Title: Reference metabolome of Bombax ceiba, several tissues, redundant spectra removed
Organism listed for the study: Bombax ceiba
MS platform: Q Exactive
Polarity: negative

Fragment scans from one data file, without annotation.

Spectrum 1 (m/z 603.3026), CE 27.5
peaks = [(60.992, 8), (87.008, 7), (88.003, 10), (88.987, 42), (89.023, 100)]

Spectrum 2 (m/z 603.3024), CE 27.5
peaks = [(59.013, 19), (61.987, 46), (71.012, 13), (72.992, 18), (89.023, 8), (101.023, 5), (113.023, 7), (163.112, 8), (171.102, 10), (185.117, 7), (191.144, 10), (225.112, 5), (245.190, 17), (253.093, 33), (289.181, 100), (290.185, 6), (307.191, 48), (603.299, 8)]

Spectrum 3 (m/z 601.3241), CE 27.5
peaks = [(87.008, 100), (88.003, 9), (277.217, 4)]

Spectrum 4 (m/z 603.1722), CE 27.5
peaks = [(155.107, 11), (183.044, 2), (199.097, 6), (211.039, 3), (227.035, 5), (255.030, 7), (271.025, 2), (283.025, 100), (284.028, 9), (325.035, 4), (403.067, 29), (404.070, 3), (483.129, 6), (603.172, 16)]

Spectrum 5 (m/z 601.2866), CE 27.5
peaks = [(59.012, 6), (71.013, 5), (89.023, 5), (101.023, 6), (113.023, 2), (161.045, 2), (171.102, 6), (195.138, 9), (211.133, 6), (223.133, 5), (253.093, 33), (275.201, 7), (293.212, 100), (294.215, 9)]

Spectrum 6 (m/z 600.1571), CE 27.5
peaks = [(61.987, 100)]

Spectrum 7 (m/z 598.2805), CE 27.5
peaks = [(58.028, 8), (74.023, 18), (86.023, 7), (99.055, 14), (128.034, 40), (135.055, 4), (143.045, 52), (146.045, 6), (160.007, 15), (177.033, 7), (179.046, 12), (210.088, 12), (254.078, 20), (272.089, 34), (288.066, 11), (306.077, 100), (307.080, 6), (598.280, 7)]

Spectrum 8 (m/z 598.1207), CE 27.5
peaks = [(109.028, 17), (137.023, 17), (151.003, 23), (188.034, 12), (255.030, 17), (282.017, 21), (283.025, 100), (295.024, 13), (299.019, 13), (301.035, 11), (322.036, 25), (340.046, 40), (403.067, 35), (421.077, 17), (442.077, 19), (460.089, 27), (580.111, 14), (598.120, 15)]

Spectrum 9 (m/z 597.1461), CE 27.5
peaks = [(71.013, 3), (85.028, 3), (91.018, 4), (108.021, 50), (109.029, 19), (113.023, 2), (121.028, 9), (123.044, 12), (152.011, 100), (153.018, 25), (163.039, 5), (167.034, 22), (209.045, 7), (429.104, 21), (430.107, 2), (447.114, 10), (597.146, 86)]

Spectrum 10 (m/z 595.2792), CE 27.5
peaks = [(71.013, 7), (78.985, 4), (79.956, 11), (80.964, 70), (94.980, 17), (101.023, 3), (106.980, 3), (122.975, 5), (125.023, 3), (134.975, 5), (148.991, 6), (152.985, 5), (164.985, 11), (182.996, 3), (206.996, 3), (225.007, 18), (299.044, 4), (595.279, 100)]

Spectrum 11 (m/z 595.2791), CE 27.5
peaks = [(71.012, 6), (78.985, 7), (79.956, 10), (80.964, 64), (85.028, 3), (87.007, 3), (94.980, 14), (101.023, 3), (106.979, 3), (122.975, 5), (125.023, 3), (134.975, 5), (148.990, 5), (152.985, 8), (164.985, 11), (206.996, 3), (225.007, 19), (595.279, 100)]

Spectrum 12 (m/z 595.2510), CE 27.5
peaks = [(59.013, 19), (71.013, 12), (89.023, 9), (101.023, 6), (121.052, 7), (122.060, 13), (124.076, 17), (148.040, 38), (150.055, 12), (231.114, 15), (255.114, 42), (273.125, 21), (435.179, 9), (453.188, 39), (479.168, 7), (497.178, 100), (498.180, 13), (595.251, 17)]

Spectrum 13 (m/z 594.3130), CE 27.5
peaks = [(61.987, 100), (80.964, 5), (121.028, 6), (122.032, 2), (209.045, 3)]

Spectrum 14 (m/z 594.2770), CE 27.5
peaks = [(61.987, 100), (121.028, 8), (475.125, 3)]

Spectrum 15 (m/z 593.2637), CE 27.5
peaks = [(71.013, 5), (78.985, 5), (79.956, 32), (80.964, 51), (85.028, 2), (94.980, 13), (101.023, 3), (106.980, 4), (122.975, 4), (125.024, 3), (134.975, 4), (148.990, 5), (152.986, 7), (164.986, 10), (206.997, 4), (225.007, 19), (299.045, 4), (593.264, 100)]

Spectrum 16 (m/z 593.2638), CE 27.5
peaks = [(61.987, 5), (71.012, 6), (78.985, 5), (79.956, 33), (80.964, 54), (85.028, 2), (94.980, 11), (122.975, 3), (125.023, 3), (134.975, 4), (148.990, 4), (152.986, 5), (164.985, 9), (206.996, 3), (225.007, 14), (299.044, 3), (371.065, 3), (593.263, 100)]

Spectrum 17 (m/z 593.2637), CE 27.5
peaks = [(71.012, 6), (78.985, 5), (79.956, 38), (80.964, 63), (94.980, 14), (106.980, 3), (122.975, 5), (125.023, 2), (134.975, 4), (148.990, 6), (152.985, 7), (164.985, 11), (182.996, 2), (206.996, 4), (225.007, 20), (243.018, 3), (299.044, 5), (593.263, 100)]

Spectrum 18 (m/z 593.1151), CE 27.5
peaks = [(59.013, 11), (127.075, 5), (129.055, 7), (183.045, 2), (189.076, 4), (211.039, 2), (227.034, 5), (255.030, 5), (283.025, 100), (284.028, 9), (301.035, 2), (313.035, 2), (325.036, 2), (403.067, 33), (404.070, 4), (473.110, 2), (549.125, 4)]

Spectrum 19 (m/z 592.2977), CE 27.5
peaks = [(61.987, 100)]

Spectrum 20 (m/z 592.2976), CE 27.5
peaks = [(61.987, 100)]

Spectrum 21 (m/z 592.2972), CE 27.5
peaks = [(61.987, 100)]

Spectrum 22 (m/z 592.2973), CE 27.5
peaks = [(61.987, 100)]

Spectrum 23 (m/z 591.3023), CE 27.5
peaks = [(57.033, 6), (59.013, 100), (61.987, 26), (71.013, 44), (73.028, 19), (75.007, 6), (78.958, 6), (85.028, 18), (89.023, 24), (99.008, 12), (101.023, 25), (113.024, 15), (149.045, 8), (161.045, 11), (171.102, 6), (399.239, 7), (531.281, 76), (532.280, 14)]

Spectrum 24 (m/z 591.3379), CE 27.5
peaks = [(75.007, 100), (197.117, 4)]

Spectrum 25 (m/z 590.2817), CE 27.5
peaks = [(61.987, 100)]

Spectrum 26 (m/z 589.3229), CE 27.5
peaks = [(75.007, 100)]

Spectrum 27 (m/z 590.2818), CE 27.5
peaks = [(61.987, 100)]

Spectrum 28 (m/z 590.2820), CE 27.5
peaks = [(61.987, 100)]

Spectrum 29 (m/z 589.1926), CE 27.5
peaks = [(59.013, 14), (71.013, 10), (87.007, 7), (91.054, 5), (135.044, 89), (149.060, 69), (163.039, 9), (175.112, 15), (177.055, 12), (177.091, 7), (201.092, 15), (204.079, 7), (205.051, 5), (219.102, 24), (283.025, 41), (284.028, 5), (403.068, 6), (589.193, 100)]

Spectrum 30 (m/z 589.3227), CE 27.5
peaks = [(75.007, 100)]
